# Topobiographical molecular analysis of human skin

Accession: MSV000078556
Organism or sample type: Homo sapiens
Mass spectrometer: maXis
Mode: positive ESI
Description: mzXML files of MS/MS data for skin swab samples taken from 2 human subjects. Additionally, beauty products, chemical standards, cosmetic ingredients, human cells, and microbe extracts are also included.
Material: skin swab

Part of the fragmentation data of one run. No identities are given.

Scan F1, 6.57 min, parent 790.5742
133.087 / 25
177.112 / 35
219.123 / 22
223.160 / 17
254.129 / 19
265.162 / 38
283.180 / 18
309.188 / 22
353.223 / 17
507.303 / 19
513.258 / 19
773.563 / 100
774.567 / 44
788.027 / 19

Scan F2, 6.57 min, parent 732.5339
133.087 / 30
219.131 / 20
221.137 / 26
265.166 / 21
301.265 / 22
309.184 / 23
315.281 / 25
353.215 / 31
365.130 / 29
547.335 / 31
715.518 / 100
716.519 / 35
729.545 / 43
730.541 / 27

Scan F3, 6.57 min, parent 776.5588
131.083 / 6
161.115 / 12
175.100 / 8
178.112 / 13
195.094 / 6
485.143 / 6
533.268 / 6
603.655 / 6
759.547 / 8
760.549 / 7
773.459 / 9
773.557 / 17
774.563 / 15
776.570 / 100

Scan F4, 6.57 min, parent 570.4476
133.085 / 25
134.091 / 9
177.108 / 16
199.124 / 8
221.139 / 17
315.287 / 7
371.227 / 45
372.228 / 10
480.790 / 9
551.412 / 11
553.432 / 100
554.429 / 23
568.433 / 13
568.878 / 8

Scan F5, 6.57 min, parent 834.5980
117.091 / 76
123.115 / 57
131.075 / 69
133.087 / 80
139.114 / 57
177.115 / 65
217.115 / 71
296.193 / 73
428.155 / 61
449.237 / 61
517.361 / 67
817.588 / 100
818.588 / 86
832.567 / 82

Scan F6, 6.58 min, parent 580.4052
105.034 / 32
133.086 / 48
163.074 / 28
164.077 / 33
227.061 / 40
296.090 / 25
361.123 / 94
459.201 / 75
550.391 / 30
571.902 / 100
572.409 / 96
574.377 / 53
577.371 / 32
577.423 / 32

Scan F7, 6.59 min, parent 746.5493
133.086 / 3
177.114 / 2
181.097 / 3
221.133 / 3
265.165 / 4
315.289 / 4
316.291 / 3
355.228 / 3
428.253 / 3
729.531 / 15
730.541 / 6
744.455 / 2
744.537 / 4
746.560 / 100

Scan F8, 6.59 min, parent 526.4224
133.085 / 14
155.098 / 15
177.110 / 14
221.138 / 16
271.264 / 8
283.176 / 9
315.289 / 9
327.201 / 41
507.377 / 12
509.404 / 100
510.405 / 26
511.408 / 8
524.419 / 8
526.429 / 77

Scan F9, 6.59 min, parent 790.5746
177.111 / 34
207.140 / 19
325.937 / 18
366.144 / 29
443.989 / 22
449.300 / 29
498.577 / 20
513.222 / 20
587.609 / 20
591.349 / 20
773.558 / 100
774.567 / 43
775.567 / 29
788.563 / 34

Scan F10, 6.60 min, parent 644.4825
133.086 / 27
177.110 / 24
221.140 / 12
257.243 / 15
265.165 / 16
301.272 / 23
365.137 / 18
459.279 / 16
562.399 / 11
627.466 / 100
628.469 / 30
629.468 / 9
641.479 / 16
642.486 / 14

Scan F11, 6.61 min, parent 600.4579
117.093 / 12
133.086 / 36
177.112 / 21
221.133 / 23
257.246 / 17
265.164 / 11
301.271 / 15
309.186 / 14
415.254 / 24
539.404 / 10
583.438 / 100
584.441 / 40
585.449 / 12
597.451 / 18

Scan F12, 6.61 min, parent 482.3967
133.086 / 21
177.111 / 38
183.208 / 7
199.129 / 6
221.139 / 15
239.144 / 11
243.151 / 6
271.260 / 8
283.173 / 39
315.289 / 10
362.213 / 6
465.378 / 100
466.382 / 25
482.402 / 36

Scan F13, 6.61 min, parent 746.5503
125.103 / 2
133.083 / 4
177.110 / 2
271.262 / 2
315.290 / 2
353.222 / 2
397.241 / 2
547.350 / 2
649.445 / 3
661.315 / 1
729.534 / 10
730.528 / 5
731.545 / 3
746.561 / 100

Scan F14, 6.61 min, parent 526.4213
133.085 / 36
177.111 / 25
199.124 / 11
221.139 / 20
227.129 / 20
245.135 / 12
271.262 / 12
283.176 / 13
315.293 / 15
327.199 / 35
494.310 / 12
505.297 / 11
509.403 / 100
510.406 / 47

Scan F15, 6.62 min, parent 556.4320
117.093 / 5
133.085 / 23
163.074 / 5
177.113 / 16
221.137 / 7
257.246 / 13
265.163 / 4
301.272 / 9
309.191 / 5
371.226 / 14
539.413 / 85
540.418 / 23
549.886 / 6
556.439 / 100

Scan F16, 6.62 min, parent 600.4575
133.084 / 42
177.112 / 32
222.140 / 16
257.246 / 24
301.273 / 30
342.308 / 17
365.132 / 26
415.253 / 25
583.441 / 100
584.446 / 44
585.446 / 23
593.916 / 17
597.458 / 27
598.459 / 43

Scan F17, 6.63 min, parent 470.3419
133.086 / 12
362.223 / 11
370.734 / 13
371.236 / 7
373.215 / 11
373.716 / 8
433.326 / 7
451.362 / 11
461.837 / 100
462.339 / 29
462.842 / 18
464.314 / 59
464.819 / 17
468.388 / 11

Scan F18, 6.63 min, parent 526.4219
133.085 / 13
177.111 / 12
221.138 / 11
227.128 / 6
265.165 / 5
271.260 / 9
283.174 / 5
315.288 / 9
327.200 / 40
328.203 / 9
507.369 / 9
509.403 / 100
510.410 / 28
511.409 / 7

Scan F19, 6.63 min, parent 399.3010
98.976 / 100
102.067 / 55
220.113 / 69
304.340 / 55
314.263 / 50
341.198 / 74
343.390 / 52
347.262 / 52
352.155 / 50
354.225 / 50
358.201 / 50
363.277 / 57
397.280 / 95
397.314 / 71

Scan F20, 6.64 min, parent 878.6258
117.088 / 16
131.084 / 12
133.087 / 26
297.985 / 13
315.289 / 27
403.204 / 15
539.267 / 13
541.328 / 17
700.296 / 12
817.577 / 19
861.617 / 100
862.613 / 27
863.630 / 20
875.515 / 15

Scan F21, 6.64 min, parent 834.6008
133.084 / 23
149.069 / 13
177.113 / 27
265.164 / 15
271.265 / 17
489.298 / 17
509.411 / 19
604.617 / 14
637.398 / 15
738.505 / 15
817.587 / 100
818.594 / 35
819.594 / 21
832.442 / 17

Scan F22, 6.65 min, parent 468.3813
133.085 / 28
177.111 / 14
221.138 / 6
257.246 / 18
265.162 / 5
283.174 / 41
284.178 / 5
301.269 / 5
362.222 / 10
451.363 / 100
452.363 / 34
453.366 / 6
461.835 / 5
468.387 / 24

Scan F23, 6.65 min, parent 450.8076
348.722 / 13
349.220 / 14
351.200 / 39
362.223 / 18
362.724 / 14
431.308 / 15
439.821 / 65
440.326 / 34
440.824 / 15
442.301 / 79
442.802 / 35
448.334 / 25
448.837 / 35
450.812 / 100

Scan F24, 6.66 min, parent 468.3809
133.085 / 26
177.111 / 16
199.126 / 8
213.217 / 11
221.136 / 9
239.149 / 8
257.243 / 12
283.176 / 27
301.273 / 16
362.218 / 10
451.362 / 100
452.364 / 23
453.361 / 8
465.369 / 11

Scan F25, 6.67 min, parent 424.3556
127.145 / 4
133.086 / 25
177.112 / 13
195.120 / 4
213.217 / 6
221.139 / 8
239.148 / 33
240.152 / 5
257.247 / 8
302.275 / 4
407.334 / 100
408.341 / 15
409.342 / 6
421.340 / 5

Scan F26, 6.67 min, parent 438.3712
113.132 / 3
133.085 / 24
151.096 / 4
177.111 / 12
195.125 / 3
221.138 / 7
239.148 / 62
240.153 / 7
241.155 / 4
271.262 / 8
421.351 / 100
422.356 / 22
423.360 / 5
438.377 / 8

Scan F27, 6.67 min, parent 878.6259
133.084 / 49
177.114 / 61
222.147 / 44
309.191 / 44
309.243 / 54
315.285 / 53
389.215 / 42
397.241 / 44
428.274 / 49
707.311 / 42
714.334 / 46
859.584 / 44
861.610 / 97
862.613 / 100

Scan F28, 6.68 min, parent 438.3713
133.085 / 20
134.093 / 3
151.096 / 5
177.112 / 11
195.119 / 4
221.135 / 7
239.149 / 56
240.153 / 6
406.257 / 4
421.289 / 4
421.351 / 100
422.353 / 22
423.357 / 9
438.377 / 7

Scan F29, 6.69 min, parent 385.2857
107.070 / 3
133.085 / 7
139.050 / 3
145.018 / 4
171.042 / 4
189.044 / 5
210.112 / 3
285.160 / 3
303.207 / 3
362.227 / 3
366.208 / 3
371.255 / 3
383.326 / 3
385.291 / 100

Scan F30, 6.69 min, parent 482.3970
105.031 / 3
113.132 / 3
133.085 / 18
177.111 / 12
183.209 / 7
195.119 / 5
265.167 / 6
271.262 / 7
283.174 / 54
284.178 / 10
465.377 / 100
466.381 / 18
467.388 / 5
482.404 / 39

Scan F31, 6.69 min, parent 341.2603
78.980 / 4
105.033 / 41
105.066 / 4
111.113 / 8
151.996 / 5
163.074 / 71
164.078 / 10
177.162 / 5
239.193 / 4
298.272 / 5
309.205 / 5
333.152 / 8
339.287 / 8
341.265 / 100

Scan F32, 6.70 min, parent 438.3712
133.086 / 15
141.167 / 8
151.095 / 4
177.112 / 7
183.207 / 7
195.121 / 4
221.139 / 7
239.148 / 77
240.152 / 19
271.260 / 8
421.351 / 100
422.355 / 32
423.357 / 6
438.378 / 10

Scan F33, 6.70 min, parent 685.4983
127.149 / 10
133.085 / 37
175.094 / 11
177.112 / 33
178.118 / 10
221.135 / 12
265.165 / 21
271.262 / 32
309.193 / 13
315.286 / 20
353.215 / 16
397.238 / 10
503.304 / 17
685.505 / 100

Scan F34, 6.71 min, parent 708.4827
227.126 / 19
275.199 / 23
365.135 / 81
366.135 / 31
397.220 / 26
422.164 / 22
519.329 / 27
549.299 / 22
673.421 / 21
704.448 / 23
704.543 / 100
705.460 / 29
705.541 / 95
706.545 / 21

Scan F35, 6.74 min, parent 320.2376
145.086 / 100
146.089 / 17
147.090 / 4
173.077 / 4
189.040 / 2
191.090 / 7
201.149 / 51
202.153 / 9
219.161 / 5
247.154 / 5
303.214 / 6
304.219 / 3
318.203 / 12
318.717 / 4

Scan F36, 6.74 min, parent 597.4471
133.085 / 56
177.110 / 56
183.209 / 12
221.136 / 33
223.149 / 10
263.145 / 12
271.261 / 14
309.188 / 11
315.288 / 26
371.232 / 11
415.252 / 55
416.257 / 20
595.432 / 12
597.456 / 100

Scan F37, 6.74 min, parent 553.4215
127.149 / 16
133.085 / 77
177.111 / 54
183.209 / 18
221.137 / 38
265.165 / 14
271.264 / 24
272.268 / 13
283.172 / 21
315.288 / 25
327.201 / 13
371.227 / 100
372.229 / 16
553.430 / 97

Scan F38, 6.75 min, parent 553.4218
133.085 / 68
134.087 / 12
177.111 / 75
183.210 / 18
221.137 / 15
265.163 / 25
271.262 / 21
283.172 / 12
315.288 / 27
327.203 / 13
371.227 / 100
372.230 / 22
465.370 / 10
553.429 / 95

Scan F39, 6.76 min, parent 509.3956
114.136 / 12
133.085 / 77
134.091 / 12
177.111 / 60
178.114 / 28
183.209 / 21
221.137 / 29
239.148 / 14
265.163 / 13
271.259 / 21
283.174 / 18
315.285 / 20
327.199 / 100
329.199 / 16

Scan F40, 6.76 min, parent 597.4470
121.063 / 11
133.085 / 65
177.112 / 62
178.116 / 13
221.137 / 33
265.161 / 20
271.259 / 26
309.189 / 14
315.285 / 18
316.294 / 11
371.224 / 17
415.250 / 57
416.255 / 12
597.455 / 100

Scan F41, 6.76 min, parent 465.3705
89.060 / 8
127.145 / 10
133.085 / 43
134.087 / 8
177.111 / 32
178.114 / 7
195.123 / 11
221.139 / 9
227.235 / 11
239.148 / 7
271.267 / 6
283.174 / 100
284.176 / 23
465.376 / 37

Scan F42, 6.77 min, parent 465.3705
133.085 / 55
134.088 / 6
177.111 / 41
183.211 / 6
195.122 / 9
221.137 / 10
227.230 / 5
239.145 / 10
265.156 / 7
271.262 / 18
283.174 / 100
284.176 / 18
421.353 / 4
465.377 / 46

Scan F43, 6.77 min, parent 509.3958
127.147 / 11
133.086 / 52
134.092 / 7
177.112 / 53
178.113 / 7
183.211 / 13
221.136 / 15
227.233 / 7
239.150 / 16
283.175 / 12
296.686 / 8
315.290 / 18
327.201 / 100
328.203 / 20

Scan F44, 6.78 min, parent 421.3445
117.091 / 7
133.085 / 66
175.090 / 7
177.112 / 22
178.113 / 8
183.210 / 5
188.104 / 6
195.125 / 11
221.133 / 15
239.148 / 100
240.151 / 23
271.267 / 12
315.290 / 7
421.349 / 48

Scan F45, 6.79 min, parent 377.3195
95.087 / 3
107.072 / 6
133.087 / 35
140.117 / 3
151.094 / 15
177.113 / 20
183.211 / 6
195.060 / 3
195.122 / 100
196.126 / 8
197.079 / 4
234.137 / 4
252.174 / 3
333.300 / 4

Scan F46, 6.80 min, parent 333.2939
89.059 / 6
105.033 / 16
106.045 / 6
133.085 / 13
134.090 / 5
141.161 / 6
143.072 / 5
149.059 / 100
150.062 / 6
151.097 / 59
152.101 / 11
183.210 / 10
214.137 / 7
333.296 / 7

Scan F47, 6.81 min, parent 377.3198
102.069 / 3
133.085 / 43
141.160 / 5
149.060 / 3
151.095 / 4
177.111 / 11
178.120 / 5
183.209 / 3
185.231 / 3
195.123 / 100
196.124 / 6
227.129 / 3
251.165 / 3
315.664 / 3

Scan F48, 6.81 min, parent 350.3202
113.133 / 4
127.145 / 4
133.085 / 14
134.092 / 2
141.162 / 3
151.095 / 100
152.099 / 10
183.213 / 2
333.299 / 30
334.303 / 8

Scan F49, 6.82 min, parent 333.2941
105.033 / 33
107.070 / 7
122.028 / 7
127.145 / 8
133.084 / 32
141.164 / 7
149.059 / 100
150.063 / 23
151.096 / 61
152.098 / 21
166.065 / 7
177.061 / 7
285.083 / 7
306.185 / 7

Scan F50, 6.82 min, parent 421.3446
133.084 / 39
141.166 / 5
177.110 / 17
183.209 / 6
195.121 / 13
227.228 / 11
239.146 / 100
240.150 / 8
241.148 / 6
252.164 / 4
271.263 / 4
377.333 / 4
403.285 / 4
421.348 / 21

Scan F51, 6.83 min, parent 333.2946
99.114 / 8
105.034 / 18
113.133 / 6
133.083 / 14
149.059 / 100
150.062 / 11
150.939 / 7
151.065 / 8
151.096 / 48
152.102 / 10
175.119 / 5
293.700 / 6
299.163 / 5
316.870 / 5

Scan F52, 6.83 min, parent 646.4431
94.066 / 8
105.031 / 7
138.091 / 22
337.105 / 11
430.369 / 9
466.388 / 100
467.389 / 35
468.393 / 10
484.400 / 29
485.395 / 16
628.438 / 25
629.442 / 21
643.509 / 6
646.448 / 7

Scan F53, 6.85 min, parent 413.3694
91.054 / 14
105.069 / 12
119.085 / 18
120.087 / 12
145.098 / 17
157.102 / 11
159.116 / 19
173.131 / 12
175.148 / 12
201.162 / 16
255.209 / 21
395.365 / 100
396.370 / 38
397.385 / 15

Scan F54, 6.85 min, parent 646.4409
126.089 / 8
138.089 / 20
139.095 / 10
156.105 / 11
163.076 / 8
337.102 / 22
466.387 / 100
467.390 / 37
468.391 / 11
484.397 / 36
485.402 / 12
628.442 / 39
629.445 / 12
646.445 / 9

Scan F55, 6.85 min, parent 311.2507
149.057 / 5
155.033 / 4
167.136 / 6
169.985 / 5
178.126 / 5
188.145 / 4
239.085 / 5
267.270 / 6
268.233 / 5
288.703 / 5
293.694 / 5
297.700 / 4
309.136 / 10
311.253 / 100

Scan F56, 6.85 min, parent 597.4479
133.085 / 50
177.110 / 67
183.211 / 18
221.136 / 36
265.162 / 12
271.262 / 28
309.188 / 27
315.290 / 17
327.200 / 15
359.313 / 16
371.226 / 12
415.252 / 42
416.261 / 30
597.455 / 100

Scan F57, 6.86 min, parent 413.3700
133.099 / 11
145.098 / 13
159.115 / 23
173.131 / 8
201.164 / 14
213.163 / 12
241.194 / 11
255.212 / 11
261.260 / 11
273.219 / 12
287.272 / 9
395.367 / 100
396.372 / 41
411.237 / 9

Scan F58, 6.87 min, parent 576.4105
109.102 / 4
159.118 / 5
261.110 / 6
337.105 / 7
338.112 / 3
365.137 / 6
395.365 / 10
413.375 / 44
414.381 / 8
415.383 / 8
539.396 / 5
573.463 / 4
574.477 / 4
576.414 / 100

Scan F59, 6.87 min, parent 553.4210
133.085 / 87
177.111 / 45
183.210 / 9
221.136 / 30
265.163 / 12
266.162 / 11
271.260 / 15
283.178 / 9
315.294 / 14
327.199 / 10
337.100 / 10
371.225 / 100
466.375 / 9
551.350 / 10

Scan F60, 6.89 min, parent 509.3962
133.085 / 42
177.113 / 33
178.113 / 9
183.209 / 14
221.139 / 18
227.236 / 8
265.163 / 8
271.259 / 7
315.289 / 8
327.200 / 100
328.203 / 9
455.350 / 6
465.379 / 8
489.355 / 11

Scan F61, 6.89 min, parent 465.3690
133.085 / 41
134.088 / 13
177.112 / 34
183.209 / 15
195.120 / 25
221.135 / 12
239.142 / 13
271.264 / 9
283.174 / 100
284.179 / 14
285.180 / 11
315.291 / 13
431.315 / 14
465.375 / 38

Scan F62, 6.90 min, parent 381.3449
105.069 / 29
117.069 / 41
123.117 / 65
131.085 / 30
133.100 / 31
145.102 / 100
146.101 / 28
147.115 / 39
157.101 / 37
159.115 / 89
185.132 / 39
233.223 / 78
241.196 / 32
261.254 / 30

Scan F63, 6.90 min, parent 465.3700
133.085 / 69
151.095 / 13
177.112 / 25
183.212 / 8
195.127 / 14
221.142 / 7
239.150 / 12
271.262 / 7
272.263 / 8
283.175 / 100
284.176 / 13
315.292 / 10
421.342 / 11
431.323 / 8

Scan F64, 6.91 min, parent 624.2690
105.034 / 21
149.024 / 7
163.075 / 100
164.079 / 21
221.116 / 20
325.198 / 8
337.106 / 15
338.112 / 6
369.131 / 12
370.135 / 8
427.354 / 6
435.329 / 14
436.326 / 12
621.455 / 7

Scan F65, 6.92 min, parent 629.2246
128.061 / 58
133.081 / 63
163.074 / 87
164.079 / 96
165.083 / 81
187.148 / 60
261.112 / 100
293.176 / 56
337.100 / 58
419.330 / 75
425.337 / 60
445.373 / 56
446.370 / 63
627.393 / 69

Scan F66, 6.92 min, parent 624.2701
105.033 / 28
163.075 / 100
164.081 / 7
221.119 / 9
311.253 / 7
337.105 / 16
369.132 / 8
370.138 / 6
381.346 / 6
427.353 / 18
435.318 / 10
445.365 / 7
620.443 / 7
622.018 / 6

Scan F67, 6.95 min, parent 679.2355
132.108 / 5
135.114 / 5
227.126 / 5
337.102 / 52
357.217 / 5
365.133 / 100
366.138 / 22
419.330 / 6
435.325 / 13
659.423 / 5
661.457 / 6
663.435 / 6
676.461 / 5
677.465 / 12

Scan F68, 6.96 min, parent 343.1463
105.032 / 54
106.039 / 13
153.025 / 5
163.075 / 100
164.078 / 9
166.083 / 6
187.020 / 6
257.227 / 9
280.163 / 6
291.263 / 15
307.261 / 10
325.281 / 5
340.728 / 5
341.258 / 5

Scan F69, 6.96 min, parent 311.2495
99.081 / 42
111.115 / 37
125.131 / 78
149.134 / 100
156.142 / 38
157.097 / 43
157.117 / 40
213.992 / 38
235.148 / 38
275.269 / 48
285.184 / 40
293.290 / 38
303.184 / 48
309.137 / 62

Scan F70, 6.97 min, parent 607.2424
105.033 / 27
123.047 / 4
134.097 / 4
137.130 / 6
149.020 / 6
163.075 / 100
164.077 / 12
211.148 / 6
221.119 / 8
393.345 / 4
411.361 / 8
419.360 / 5
427.352 / 5
603.411 / 5

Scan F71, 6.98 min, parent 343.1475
105.034 / 53
106.038 / 4
119.089 / 4
127.112 / 5
132.107 / 5
145.045 / 5
163.074 / 100
164.077 / 11
199.046 / 5
199.179 / 6
230.151 / 5
303.228 / 7
307.263 / 6
324.365 / 7

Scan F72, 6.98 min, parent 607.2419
105.034 / 41
163.075 / 100
164.078 / 12
172.948 / 6
221.122 / 13
311.952 / 5
335.198 / 5
337.106 / 12
362.202 / 5
365.136 / 8
366.135 / 6
427.173 / 17
447.372 / 6
605.408 / 9

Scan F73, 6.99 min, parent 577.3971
95.087 / 9
169.121 / 6
272.214 / 6
285.171 / 13
303.181 / 11
337.105 / 9
397.344 / 100
398.348 / 31
399.353 / 14
415.351 / 11
495.375 / 13
496.359 / 6
557.414 / 6
575.412 / 82

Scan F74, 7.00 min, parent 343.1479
105.033 / 51
141.074 / 7
163.074 / 100
164.076 / 34
201.152 / 11
215.069 / 6
279.232 / 6
289.156 / 7
291.259 / 6
307.223 / 6
307.267 / 7
325.223 / 6
326.275 / 6
327.254 / 10

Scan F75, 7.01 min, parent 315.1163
95.087 / 7
97.096 / 7
105.034 / 29
106.037 / 17
121.096 / 9
123.119 / 7
141.076 / 9
149.060 / 100
150.061 / 14
189.128 / 7
209.065 / 8
252.168 / 7
284.171 / 7
312.362 / 17

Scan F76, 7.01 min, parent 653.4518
133.084 / 4
311.294 / 5
337.104 / 100
338.107 / 16
339.108 / 6
355.211 / 4
365.135 / 18
367.141 / 4
387.228 / 6
634.432 / 4
637.443 / 5
644.953 / 5
645.449 / 6
653.461 / 60

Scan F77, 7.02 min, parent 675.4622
109.102 / 8
121.100 / 6
133.081 / 7
163.075 / 10
184.068 / 6
245.136 / 6
337.103 / 64
338.106 / 6
344.155 / 8
365.134 / 100
366.135 / 18
498.324 / 7
658.446 / 6
672.517 / 7

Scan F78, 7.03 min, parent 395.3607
105.069 / 6
119.085 / 4
131.084 / 5
133.098 / 8
145.100 / 9
147.115 / 7
159.116 / 11
173.132 / 4
195.123 / 31
196.125 / 7
255.209 / 6
377.325 / 23
378.328 / 6
395.366 / 100

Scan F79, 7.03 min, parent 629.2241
105.033 / 83
133.086 / 32
139.095 / 32
163.075 / 66
177.111 / 53
243.146 / 39
261.108 / 85
328.257 / 31
337.103 / 100
409.126 / 47
429.374 / 47
622.936 / 79
623.438 / 62
627.309 / 43

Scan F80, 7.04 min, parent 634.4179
134.088 / 9
317.172 / 8
337.103 / 22
338.106 / 9
411.128 / 8
451.394 / 8
579.414 / 8
622.933 / 9
631.240 / 24
631.447 / 100
631.949 / 49
632.234 / 10
632.446 / 17
634.426 / 41

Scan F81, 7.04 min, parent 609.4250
105.033 / 11
133.087 / 25
158.994 / 11
163.074 / 55
164.077 / 16
221.116 / 18
267.152 / 11
369.132 / 14
395.365 / 100
396.367 / 45
526.431 / 14
531.389 / 44
600.918 / 20
601.427 / 12

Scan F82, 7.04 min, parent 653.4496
125.097 / 9
311.255 / 7
337.101 / 100
338.107 / 30
365.134 / 30
366.139 / 14
469.327 / 8
483.374 / 16
575.411 / 15
576.413 / 9
635.448 / 7
650.433 / 7
651.431 / 13
653.454 / 17

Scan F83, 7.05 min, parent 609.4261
133.085 / 23
163.074 / 93
164.077 / 28
221.120 / 31
267.154 / 17
369.133 / 19
395.365 / 100
396.367 / 47
411.363 / 25
412.374 / 17
447.384 / 19
531.385 / 30
600.933 / 29
607.419 / 23

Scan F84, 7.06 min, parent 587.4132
102.065 / 8
133.085 / 16
197.224 / 4
221.144 / 5
253.144 / 5
311.253 / 4
319.182 / 5
411.362 / 11
578.912 / 16
579.413 / 5
579.909 / 5
581.389 / 8
581.891 / 6
587.422 / 100

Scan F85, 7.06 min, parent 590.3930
133.085 / 13
134.090 / 8
251.121 / 10
337.102 / 23
338.104 / 8
411.362 / 18
437.831 / 7
578.904 / 17
579.406 / 20
581.395 / 12
581.882 / 10
587.425 / 100
587.924 / 64
588.425 / 57

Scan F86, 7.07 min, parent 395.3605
121.101 / 29
133.100 / 59
139.147 / 19
145.100 / 55
147.115 / 30
159.116 / 35
161.132 / 20
195.120 / 100
201.162 / 25
241.192 / 24
275.269 / 23
311.240 / 21
377.324 / 39
378.329 / 26

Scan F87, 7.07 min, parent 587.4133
102.065 / 45
133.084 / 100
155.100 / 42
177.108 / 52
194.095 / 48
221.141 / 48
286.289 / 43
441.784 / 40
572.445 / 58
578.905 / 97
579.408 / 63
581.393 / 87
584.463 / 54
585.453 / 40

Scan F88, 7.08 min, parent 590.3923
131.066 / 24
133.083 / 20
133.102 / 16
199.124 / 16
337.105 / 25
365.130 / 20
411.360 / 67
412.361 / 25
413.362 / 19
578.903 / 51
579.414 / 50
587.419 / 100
587.923 / 66
588.428 / 44

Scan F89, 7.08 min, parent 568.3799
102.064 / 8
133.083 / 13
285.277 / 9
329.266 / 8
329.306 / 8
556.898 / 38
557.400 / 16
557.900 / 11
559.374 / 24
559.875 / 10
565.410 / 100
565.912 / 98
566.412 / 34
568.388 / 94

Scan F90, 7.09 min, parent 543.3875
133.084 / 23
177.111 / 12
221.140 / 7
333.182 / 7
510.496 / 7
523.367 / 7
534.882 / 100
535.387 / 45
535.887 / 16
536.384 / 15
537.360 / 17
537.862 / 19
538.360 / 7
541.427 / 8

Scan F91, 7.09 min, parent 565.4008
97.129 / 23
110.068 / 24
133.084 / 87
177.109 / 31
197.235 / 26
525.382 / 25
537.878 / 25
556.897 / 98
557.399 / 100
557.902 / 59
558.426 / 25
559.369 / 27
559.883 / 43
562.375 / 43
